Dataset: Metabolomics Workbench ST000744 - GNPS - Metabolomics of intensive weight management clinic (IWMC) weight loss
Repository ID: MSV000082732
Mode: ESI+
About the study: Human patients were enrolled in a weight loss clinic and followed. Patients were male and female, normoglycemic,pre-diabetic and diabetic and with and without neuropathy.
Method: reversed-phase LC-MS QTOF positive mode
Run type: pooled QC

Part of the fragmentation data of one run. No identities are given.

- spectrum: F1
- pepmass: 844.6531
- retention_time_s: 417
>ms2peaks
786.603;100.0
844.653;24.2
184.074;11.2

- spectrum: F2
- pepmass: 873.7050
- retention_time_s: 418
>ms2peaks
786.608;100.0
815.631;32.0
184.072;17.7
873.701;13.5
814.602;5.3

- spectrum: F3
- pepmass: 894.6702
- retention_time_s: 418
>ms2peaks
836.620;100.0
894.678;27.5
184.073;10.8
876.679;5.0

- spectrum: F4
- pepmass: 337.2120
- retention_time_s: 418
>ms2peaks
59.062;100.0
149.022;6.1

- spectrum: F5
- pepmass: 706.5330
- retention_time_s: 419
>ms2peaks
565.519;100.0
706.540;92.6
184.073;4.4

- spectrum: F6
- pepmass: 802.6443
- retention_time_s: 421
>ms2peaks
744.592;100.0
184.072;54.1
185.076;10.5
603.540;4.9

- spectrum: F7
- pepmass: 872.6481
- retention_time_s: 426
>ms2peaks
872.657;100.0
814.623;33.7
184.072;12.7
813.618;3.3

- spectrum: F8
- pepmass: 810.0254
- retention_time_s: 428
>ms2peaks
184.073;100.0
750.562;14.0
626.581;7.6

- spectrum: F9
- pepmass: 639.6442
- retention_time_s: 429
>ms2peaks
622.307;100.0
88.112;87.0
283.265;64.7
312.298;50.4
534.536;48.8
552.527;39.7
284.268;35.6
264.262;27.4
312.309;18.6
637.598;16.0
566.237;15.1
311.297;14.9
534.508;9.8
223.060;9.5

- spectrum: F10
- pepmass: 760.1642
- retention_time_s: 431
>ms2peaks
184.073;100.0
185.076;9.6

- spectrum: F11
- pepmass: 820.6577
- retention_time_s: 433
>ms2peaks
762.602;100.0
184.073;41.4

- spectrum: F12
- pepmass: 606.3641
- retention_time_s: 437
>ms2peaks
279.114;100.0
336.181;86.2
280.118;84.1
335.178;64.4
272.209;43.4
223.051;39.4
550.256;33.8
271.206;27.7
494.195;21.1
224.054;20.3
297.126;15.2
215.143;14.7
298.127;14.2
216.146;11.8

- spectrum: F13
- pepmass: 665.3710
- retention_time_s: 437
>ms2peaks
623.332;100.0
605.321;63.0
665.374;36.1
567.262;34.3
549.250;8.0
215.142;7.2
279.113;7.2
271.203;6.6
511.207;6.5
159.081;5.6
361.087;5.4
493.204;4.9
315.132;4.7

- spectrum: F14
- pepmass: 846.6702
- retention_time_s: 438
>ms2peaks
788.617;100.0
184.073;14.2

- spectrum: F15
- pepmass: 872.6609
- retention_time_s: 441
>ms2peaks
814.633;100.0
872.663;58.6
184.073;11.6

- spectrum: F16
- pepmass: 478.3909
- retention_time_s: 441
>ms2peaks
88.112;100.0
478.394;73.9
167.997;5.3

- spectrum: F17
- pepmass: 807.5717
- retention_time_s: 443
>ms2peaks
748.565;100.0
624.574;77.5
184.073;24.2
805.043;6.5

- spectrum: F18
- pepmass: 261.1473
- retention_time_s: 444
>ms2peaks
98.975;100.0
99.980;31.1
140.005;22.9
159.035;18.6
158.999;18.0
160.040;17.0
141.008;15.5
201.024;14.3
140.976;14.0
160.000;12.8
244.117;7.9
124.026;5.6
244.173;5.3
220.090;5.0

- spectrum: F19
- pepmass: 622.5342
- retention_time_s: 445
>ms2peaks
587.506;100.0
325.273;26.3
337.273;23.2
605.518;9.1

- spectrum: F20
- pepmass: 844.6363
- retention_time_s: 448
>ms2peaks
844.624;100.0
786.600;56.5
785.547;16.7
184.073;5.3
661.556;3.2
369.353;2.8

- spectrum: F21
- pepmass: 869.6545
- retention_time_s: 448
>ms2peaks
811.660;100.0
811.610;46.5
184.072;20.7
813.624;18.5
810.595;6.9

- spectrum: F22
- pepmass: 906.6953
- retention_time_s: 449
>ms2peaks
848.653;100.0
906.709;19.7
184.073;6.9

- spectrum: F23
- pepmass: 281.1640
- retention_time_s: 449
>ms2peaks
151.028;100.0
150.026;79.7
149.023;59.0
281.166;22.7
207.090;16.4
206.090;7.6
122.032;4.2

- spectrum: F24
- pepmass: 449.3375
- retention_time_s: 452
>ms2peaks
449.340;100.0
59.062;51.4
419.310;31.6
410.314;11.5
419.809;5.8
431.424;4.9
419.827;2.9
118.915;2.6

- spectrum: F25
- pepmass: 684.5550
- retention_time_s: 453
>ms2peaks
684.559;100.0
667.470;84.7
339.289;61.3
649.517;54.9
667.529;23.3
611.400;15.0
610.403;9.5
293.228;8.5
499.278;8.1
498.284;7.9
666.480;7.7
555.341;6.9
554.333;4.3
495.267;3.9

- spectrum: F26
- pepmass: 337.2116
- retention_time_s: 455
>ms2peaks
59.063;100.0
337.215;66.0
81.068;10.7
95.081;8.3
67.060;7.4
263.237;5.2
109.105;4.9
279.083;4.8
93.073;4.2
163.154;4.1

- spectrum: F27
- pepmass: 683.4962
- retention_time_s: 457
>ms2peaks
666.460;100.0
610.401;17.8
683.489;17.5
554.336;11.0
497.277;9.1
553.334;6.9
498.278;6.4
609.398;4.0

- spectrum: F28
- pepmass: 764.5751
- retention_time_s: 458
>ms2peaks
764.570;100.0
663.453;14.0
579.536;11.0
102.129;6.9
607.388;4.6
184.076;4.0
551.313;3.0
101.107;1.9
495.268;1.6
607.407;1.0
185.076;0.9
579.574;0.9
762.187;0.9

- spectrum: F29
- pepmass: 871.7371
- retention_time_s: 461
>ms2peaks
813.684;100.0
871.737;18.4
184.072;14.6

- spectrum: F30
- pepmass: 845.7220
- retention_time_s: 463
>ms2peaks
787.670;100.0
845.718;24.5
184.073;16.1

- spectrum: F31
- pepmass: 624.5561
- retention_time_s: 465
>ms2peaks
589.523;100.0
624.560;90.3
325.275;47.3
339.289;34.8
327.293;22.2
607.531;12.1
337.273;11.5
607.545;6.2

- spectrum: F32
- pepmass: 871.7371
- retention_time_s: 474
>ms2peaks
813.684;100.0
871.730;26.0
184.072;14.5

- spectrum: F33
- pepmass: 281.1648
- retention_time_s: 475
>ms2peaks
151.029;100.0
150.026;88.5
149.023;59.6
207.091;18.1
281.165;13.0
206.087;5.6

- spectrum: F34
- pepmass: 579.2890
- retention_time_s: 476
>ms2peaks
301.141;100.0
579.293;20.6

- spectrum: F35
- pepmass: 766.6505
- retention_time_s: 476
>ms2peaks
766.651;100.0
264.269;12.4
581.547;6.5
236.240;4.6
184.074;3.3
586.595;2.6
552.334;2.1
604.618;1.7
588.615;1.6
586.572;1.6
103.127;1.6
250.253;1.4
749.450;1.2
282.301;1.1

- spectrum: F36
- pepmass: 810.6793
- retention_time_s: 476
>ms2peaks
792.670;100.0
184.073;37.3
630.620;37.3
264.271;17.5
751.580;16.7
627.592;10.4
612.609;8.9
648.624;6.6

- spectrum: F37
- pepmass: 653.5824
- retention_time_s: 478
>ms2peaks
653.584;100.0
59.062;19.2
635.630;4.2
356.285;3.5
548.495;3.1
355.285;3.1
380.293;2.6
595.588;2.2
464.380;2.0
520.452;2.0
576.499;2.0
617.592;1.4
576.525;1.3
618.546;1.3

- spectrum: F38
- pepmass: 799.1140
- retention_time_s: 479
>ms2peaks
184.073;100.0
391.283;88.6
392.288;68.6
780.684;40.8
619.610;36.3
781.649;20.4
618.616;18.2
391.296;14.4
149.031;4.5

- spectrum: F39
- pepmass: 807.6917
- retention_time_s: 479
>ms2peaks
807.690;100.0
748.617;20.1
624.626;8.5
184.074;2.9
748.532;2.1
624.567;1.8
748.494;1.3
624.514;1.2

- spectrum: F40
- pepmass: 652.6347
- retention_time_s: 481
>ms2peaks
652.635;100.0
355.284;47.9
379.282;28.1
617.556;17.4
575.504;16.1
547.468;16.0
435.340;12.1
519.437;9.3
59.062;9.0
407.315;8.3
603.522;4.3
263.240;3.9
239.235;3.4
519.463;3.0

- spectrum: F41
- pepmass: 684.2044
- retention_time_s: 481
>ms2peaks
684.203;100.0
429.088;23.7
341.017;14.3
355.069;9.8
221.084;4.3
207.032;2.7
400.984;2.5
281.050;2.4
266.996;2.2
295.102;1.3
649.541;1.2
147.065;1.2
666.636;1.0

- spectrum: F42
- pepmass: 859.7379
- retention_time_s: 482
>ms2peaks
801.686;100.0
859.736;51.4
184.071;22.4
841.727;7.8
800.541;4.1

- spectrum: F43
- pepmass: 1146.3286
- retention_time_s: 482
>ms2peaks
1146.315;100.0
445.122;20.1
1111.302;20.0
355.070;12.8
371.108;11.6
281.054;8.0
429.081;8.0
503.102;7.2
835.675;7.1
341.018;6.2
371.087;4.4
429.101;4.1
1111.339;4.1
577.130;3.7

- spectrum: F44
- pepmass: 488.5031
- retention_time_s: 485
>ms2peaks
471.476;100.0
107.069;70.2
428.345;47.7
289.280;39.2
430.374;35.8

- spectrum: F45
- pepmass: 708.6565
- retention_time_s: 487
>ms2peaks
88.112;100.0
667.226;85.3
607.378;42.9
663.484;26.9
607.390;25.7
602.595;25.6
430.244;21.6
89.114;19.7
691.664;18.3
663.457;17.9
648.520;17.7
602.572;12.8
262.257;11.3
667.267;9.0

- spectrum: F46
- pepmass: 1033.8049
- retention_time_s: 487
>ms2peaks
643.525;100.0
1033.806;51.1
413.264;29.1

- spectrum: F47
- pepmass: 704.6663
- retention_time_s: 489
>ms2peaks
704.666;100.0
184.073;12.7
59.063;6.5
370.353;6.1
407.316;3.8
628.624;3.0
185.078;2.9
335.227;2.4
369.356;1.2
111.115;0.6

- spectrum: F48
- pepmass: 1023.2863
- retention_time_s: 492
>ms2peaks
1023.294;100.0
837.664;10.3
633.500;8.9
963.596;5.7
413.276;3.6
963.619;3.2
59.062;3.0
633.532;2.8
902.713;2.5
902.681;2.1
815.696;1.8
413.239;1.3
816.702;1.2
413.256;1.1

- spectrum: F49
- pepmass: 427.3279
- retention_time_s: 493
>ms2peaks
427.326;100.0
162.946;17.7
185.116;12.7
418.321;11.4
264.268;8.3
262.977;6.0
418.819;4.6
118.922;1.2
240.032;1.1

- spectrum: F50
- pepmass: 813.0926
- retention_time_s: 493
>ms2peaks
184.072;100.0
794.681;27.6
632.650;21.1
650.628;19.0
650.657;10.7
787.667;10.5
616.644;9.3
264.266;8.3
632.593;7.0
252.274;5.9
809.644;5.3
632.617;4.5

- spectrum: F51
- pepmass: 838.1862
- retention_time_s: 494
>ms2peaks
779.614;100.0
778.611;65.2
654.615;48.1
655.618;46.7
838.187;9.7

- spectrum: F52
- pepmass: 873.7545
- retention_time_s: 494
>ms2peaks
815.701;100.0
873.745;29.2
184.072;15.2

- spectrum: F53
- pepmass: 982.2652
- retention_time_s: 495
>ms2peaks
982.259;100.0
371.103;15.4
355.071;13.7
900.671;13.7
445.120;9.3
900.707;7.3
281.055;4.0
841.607;3.6
429.086;2.6
922.638;2.1
341.010;1.9
503.104;1.8
922.680;1.7
922.694;1.7

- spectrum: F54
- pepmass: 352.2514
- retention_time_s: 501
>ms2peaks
74.097;100.0

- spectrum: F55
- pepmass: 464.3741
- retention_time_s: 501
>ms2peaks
74.097;100.0
464.381;84.2
434.336;35.3
429.103;29.5
413.820;18.1
447.086;15.1
425.318;14.7
434.841;11.1
343.020;9.9
88.110;8.4
162.942;4.5

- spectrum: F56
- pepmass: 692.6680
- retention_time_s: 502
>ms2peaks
692.663;100.0
414.271;34.2
413.269;28.3
301.143;12.5
302.144;8.4
59.062;6.3
674.642;4.4
616.603;2.3
412.963;1.5

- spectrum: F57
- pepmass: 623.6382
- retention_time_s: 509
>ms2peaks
605.607;100.0
236.238;13.3
264.267;11.6
587.595;9.9
265.272;9.2
237.241;8.4

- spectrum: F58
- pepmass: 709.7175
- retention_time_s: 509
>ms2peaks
709.720;100.0
88.113;18.5
604.602;16.1
622.615;6.8
236.243;2.3
264.274;2.0
59.062;1.6
668.253;1.3
520.449;1.1
491.426;1.1
655.513;0.9
254.248;0.8

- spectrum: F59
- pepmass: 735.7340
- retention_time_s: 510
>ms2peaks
735.736;100.0
88.113;19.4
630.618;7.5
630.644;3.8
264.265;2.8
648.636;2.8
648.656;2.7
184.073;2.6
630.593;2.4
59.063;2.1
264.283;2.1
673.968;1.1
648.692;1.1
648.602;1.1

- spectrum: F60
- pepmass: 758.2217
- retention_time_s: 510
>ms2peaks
758.222;100.0
281.051;16.0
503.106;14.7
429.089;9.1
341.019;7.7
355.069;5.5
415.036;5.2
221.083;3.6
184.073;3.6
147.065;1.7
207.032;1.5
326.965;1.3
266.997;0.9
295.100;0.8

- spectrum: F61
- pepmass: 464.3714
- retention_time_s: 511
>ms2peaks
74.097;100.0
431.102;18.2
447.140;6.2
429.078;6.0

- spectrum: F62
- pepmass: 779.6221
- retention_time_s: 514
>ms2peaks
744.626;100.0
132.139;17.4
474.332;13.5
762.652;11.9
743.480;11.0
726.619;10.5
462.305;8.3
59.060;8.0
222.052;7.3
761.593;7.1
492.344;6.4
743.442;5.9
743.604;5.9
193.012;5.2

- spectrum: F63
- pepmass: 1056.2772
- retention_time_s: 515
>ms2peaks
1056.269;100.0
371.100;12.8
355.070;10.5
445.118;6.8
429.086;5.4
341.019;2.4
281.051;2.4
519.141;2.2
297.088;1.3
266.996;1.0
603.535;0.8
503.128;0.8
223.063;0.7
415.038;0.5

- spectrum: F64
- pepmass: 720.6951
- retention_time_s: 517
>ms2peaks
720.699;100.0
579.533;21.4
369.350;5.3
59.062;3.7
184.073;2.0
88.114;1.7
605.546;1.5
685.669;1.2
702.564;1.2
608.488;1.1
661.534;1.1
718.422;1.0
662.541;1.0
703.550;0.9

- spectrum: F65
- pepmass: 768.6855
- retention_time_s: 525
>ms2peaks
768.675;100.0
467.372;12.5
579.535;12.5
495.401;12.0
88.112;6.4
627.552;4.2
627.524;3.6
310.305;2.7
184.072;2.5
361.272;2.0
709.508;1.5
89.114;1.1
751.603;1.0
377.132;0.7

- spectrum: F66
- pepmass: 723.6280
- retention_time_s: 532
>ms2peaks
632.638;100.0
663.452;41.0
650.646;27.4
706.506;20.7
74.097;18.3
264.271;17.2
607.393;11.7
663.475;9.4
495.271;9.1
602.621;7.9
608.585;7.2
551.324;6.9
59.063;6.8
551.336;6.0

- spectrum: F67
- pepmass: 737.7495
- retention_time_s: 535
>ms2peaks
737.751;100.0
88.112;24.1
632.627;18.9
650.647;7.4
264.268;2.7
614.623;1.5
579.536;1.1
735.379;1.1

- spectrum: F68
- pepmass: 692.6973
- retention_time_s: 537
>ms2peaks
414.267;100.0
692.704;99.6
413.267;78.3
301.143;32.4
302.146;21.9
59.063;6.9
657.569;6.9
674.646;6.5

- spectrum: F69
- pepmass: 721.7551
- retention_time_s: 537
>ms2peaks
721.751;100.0
370.354;22.2
88.113;21.8
59.062;18.3
369.345;13.9
634.657;13.4
580.536;11.3
451.230;5.7
704.557;3.6
704.597;3.6
686.572;3.6
580.575;3.3
451.212;2.8
719.173;2.7

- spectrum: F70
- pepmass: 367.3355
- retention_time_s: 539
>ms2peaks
88.113;100.0
89.116;35.0
367.339;22.5
322.312;4.8

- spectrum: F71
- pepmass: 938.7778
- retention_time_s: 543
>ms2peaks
938.771;100.0
903.742;80.8
601.521;13.1
575.503;8.9
623.504;7.5
647.507;5.9
576.505;4.4
621.483;3.5
577.511;3.3

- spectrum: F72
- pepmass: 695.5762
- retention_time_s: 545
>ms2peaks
695.572;100.0
580.536;39.7
369.352;34.6
327.231;3.5
660.617;1.7
161.131;1.6

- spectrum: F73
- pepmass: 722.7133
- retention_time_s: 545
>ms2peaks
722.709;100.0
59.063;6.8
425.363;6.5
575.504;5.3
521.457;5.1
449.363;3.4
646.654;2.5
423.345;2.5
687.625;2.2
705.489;2.0
451.380;1.8
561.483;1.7
463.383;1.6
465.387;1.6

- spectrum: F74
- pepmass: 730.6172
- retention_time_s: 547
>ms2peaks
369.350;100.0
730.610;51.3
695.576;20.3

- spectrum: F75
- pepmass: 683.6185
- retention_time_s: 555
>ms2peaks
370.355;100.0
369.352;71.6
648.579;48.5
368.336;24.2
367.338;19.8

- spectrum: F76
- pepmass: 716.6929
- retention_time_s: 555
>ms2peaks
716.695;100.0
59.062;16.5
714.417;2.2
282.285;1.2
714.362;0.7
639.632;0.7

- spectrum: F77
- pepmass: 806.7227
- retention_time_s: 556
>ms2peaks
575.503;100.0
577.519;31.0
495.440;26.2
702.602;24.7
549.492;18.6
603.538;10.6
789.666;9.5
88.113;8.9
184.074;8.9
521.460;8.6
343.259;6.9
547.457;5.1
747.488;4.2

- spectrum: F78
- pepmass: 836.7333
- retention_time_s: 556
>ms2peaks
836.726;100.0
563.467;21.6
537.451;9.1
549.483;7.6
591.495;7.2
819.703;5.8
577.516;5.7
523.480;4.7
565.489;3.9
551.517;3.9
521.446;2.4
551.491;2.4
599.504;2.1
535.428;2.0

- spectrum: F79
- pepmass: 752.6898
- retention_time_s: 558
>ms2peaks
88.113;100.0
455.410;14.7
711.402;14.7
563.508;13.1
611.548;11.4
361.278;10.5
717.721;9.9
562.488;9.8
59.064;7.1
734.742;5.0

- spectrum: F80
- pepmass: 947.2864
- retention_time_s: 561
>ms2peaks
947.289;100.0
921.750;2.9
59.062;2.6
665.513;1.9

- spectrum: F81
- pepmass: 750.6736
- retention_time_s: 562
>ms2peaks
750.670;100.0
88.113;12.2
453.392;10.4
575.505;5.1
561.490;4.0
477.395;4.0
491.408;4.0
451.379;2.3
505.426;1.7
533.458;1.5
479.417;1.5
547.475;1.4
465.391;1.2
589.527;1.2

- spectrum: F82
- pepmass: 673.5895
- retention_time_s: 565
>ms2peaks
673.594;100.0
369.352;79.7
367.340;11.7
305.251;9.4
147.114;4.1
287.276;3.6
247.247;3.5

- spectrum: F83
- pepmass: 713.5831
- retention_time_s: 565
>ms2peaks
496.444;100.0
440.381;64.4
468.414;53.0
495.441;43.5
439.378;42.3
524.476;28.7
467.408;22.9
523.469;9.6
552.507;5.4

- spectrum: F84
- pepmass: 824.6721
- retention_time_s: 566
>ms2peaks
824.673;100.0
601.510;7.7
525.396;6.1
601.532;6.0
520.514;5.9
527.411;5.6
623.492;5.0
603.529;3.3
525.368;3.2
806.767;2.7
184.070;2.4
264.260;2.3
339.296;2.2
565.472;2.1

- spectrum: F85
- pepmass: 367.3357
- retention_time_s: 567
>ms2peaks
88.113;100.0
89.116;37.5
367.335;24.4

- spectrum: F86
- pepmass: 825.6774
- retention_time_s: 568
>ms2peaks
743.618;100.0
825.679;34.8
807.769;6.2
521.502;5.9
602.522;4.8
819.610;4.3

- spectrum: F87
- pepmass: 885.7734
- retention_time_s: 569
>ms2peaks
574.492;100.0
576.504;51.3
573.488;48.5
868.713;42.0
575.508;31.8
602.520;13.4
601.528;8.5
600.508;7.6
614.488;5.7
850.706;5.7

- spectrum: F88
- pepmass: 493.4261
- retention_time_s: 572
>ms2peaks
102.127;100.0
103.133;24.7

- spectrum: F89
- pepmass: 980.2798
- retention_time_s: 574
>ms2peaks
980.278;100.0
429.088;11.5
503.107;10.2
355.070;7.3
281.050;7.0
341.016;3.4
221.083;2.9
963.249;1.9
415.036;1.7
295.100;1.4
369.120;0.9
207.030;0.8
147.065;0.6

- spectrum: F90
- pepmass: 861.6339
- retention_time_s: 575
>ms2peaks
861.644;100.0
602.523;19.8
576.509;10.1
550.492;7.8
601.517;7.6
574.487;4.9
88.113;4.5
549.480;4.2
844.700;3.6
575.510;3.1
547.471;2.7
604.535;2.7
548.474;2.5
573.499;1.7

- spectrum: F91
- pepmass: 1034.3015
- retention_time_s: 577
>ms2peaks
1034.291;100.0
949.762;11.0
71.065;7.5
974.660;3.7
971.605;3.7
211.006;3.5
